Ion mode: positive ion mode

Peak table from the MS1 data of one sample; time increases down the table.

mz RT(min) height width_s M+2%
113.970 1.34 2.7e1 5 -
209.968 1.34 7.1e0 5 -
115.041 1.35 1.9e1 6 -
118.092 1.35 1.2e1 3 -
145.965 1.35 9.0e0 5 -
351.000 1.35 6.1e0 6 -
147.079 1.36 2.1e1 5 -
155.007 1.37 1.9e1 12 -
131.938 1.37 7.1e0 5 -
191.016 1.38 1.5e1 3 -
303.967 1.38 9.1e0 4 -
145.958 1.40 1.0e1 4 -
317.935 1.40 7.1e0 4 -
102.093 1.40 1.9e1 6 -
115.038 1.40 1.2e1 4 -
287.981 1.42 1.8e1 5 -
427.012 1.42 9.1e0 4 -
337.101 1.42 6.1e0 5 -
453.976 1.43 2.3e1 6 -
145.020 1.43 8.1e0 8 -
130.055 1.45 2.5e1 8 -
147.083 1.45 1.4e1 8 -
128.953 1.45 1.0e1 4 -
244.994 1.48 1.9e1 6 -
189.041 1.48 1.1e1 6 -
123.062 1.48 1.1e1 4 -
118.087 1.48 6.1e0 5 -
143.954 1.49 9.6e0 3 -
322.096 1.49 8.1e0 5 -
405.988 1.50 4.4e1 6 -
143.039 1.50 4.1e1 8 -
125.027 1.50 3.9e1 6 -
227.022 1.50 3.3e1 4 -
222.068 1.50 3.1e1 5 -
449.979 1.51 4.5e1 7 -
450.984 1.51 3.8e1 5 -
230.994 1.51 3.3e1 3 -
111.010 1.51 4.1e1 8 -
141.022 1.51 2.9e1 6 -
664.121 1.51 1.8e1 4 -
133.065 1.51 1.7e1 4 -
116.071 1.51 6.1e0 3 -
147.032 1.52 2.9e1 6 -
170.023 1.53 1.4e1 4 -
175.025 1.54 3.0e1 6 -
682.942 1.54 1.3e1 5 -
215.021 1.55 3.1e1 8 -
409.027 1.55 2.6e1 3 -
589.076 1.55 1.7e1 6 -
343.928 1.56 6.1e0 5 -
201.964 1.56 3.8e1 5 -
263.959 1.56 3.0e1 5 -
589.066 1.56 1.3e1 5 -
431.949 1.57 1.5e1 3 -
113.032 1.57 1.1e1 3 -
408.020 1.57 6.1e0 4 -
277.033 1.58 1.7e1 4 -
143.960 1.58 1.5e1 4 -
145.055 1.58 8.1e0 9 -
246.961 1.58 7.7e0 4 -
102.094 1.61 2.4e1 16 -
185.999 1.62 6.1e0 6 -
158.968 1.62 2.0e1 4 -
113.970 1.63 2.3e1 3 -
128.035 1.63 8.1e0 3 -
182.967 1.63 6.1e0 4 -
118.945 1.63 5.1e0 8 -
133.064 1.65 1.0e1 4 -
202.960 1.65 9.1e0 6 -
117.939 1.65 7.8e0 7 -
104.120 1.65 5.1e0 4 -
568.140 1.66 1.6e1 7 -
128.956 1.67 1.4e1 7 -
361.938 1.67 6.1e0 6 -
143.039 1.67 1.2e1 4 -
104.107 1.67 1.2e1 4 -
155.008 1.68 1.9e1 3 -
121.064 1.68 8.1e0 4 -
364.055 1.68 6.1e0 4 -
128.961 1.69 1.7e1 4 -
130.966 1.69 1.3e1 3 -
101.025 1.69 1.1e1 4 -
391.013 1.70 1.0e1 6 -
674.178 1.71 6.1e0 4 -
135.946 1.72 8.1e0 5 -
128.957 1.73 1.8e1 4 -
256.139 1.73 1.2e1 3 -
115.968 1.73 6.5e0 6 -
104.112 1.76 1.1e1 6 -
102.058 1.77 8.5e0 2 -
124.053 1.78 3.0e1 5 -
155.007 1.78 1.5e1 2 -
172.064 1.78 8.1e0 4 -
121.067 1.78 2.6e1 2 -
292.143 1.78 1.4e1 3 -
127.042 1.78 1.2e1 3 -
166.063 1.79 4.5e1 5 -
568.141 1.79 1.3e1 3 -
331.070 1.80 2.9e1 3 -
190.071 1.80 1.6e1 5 -
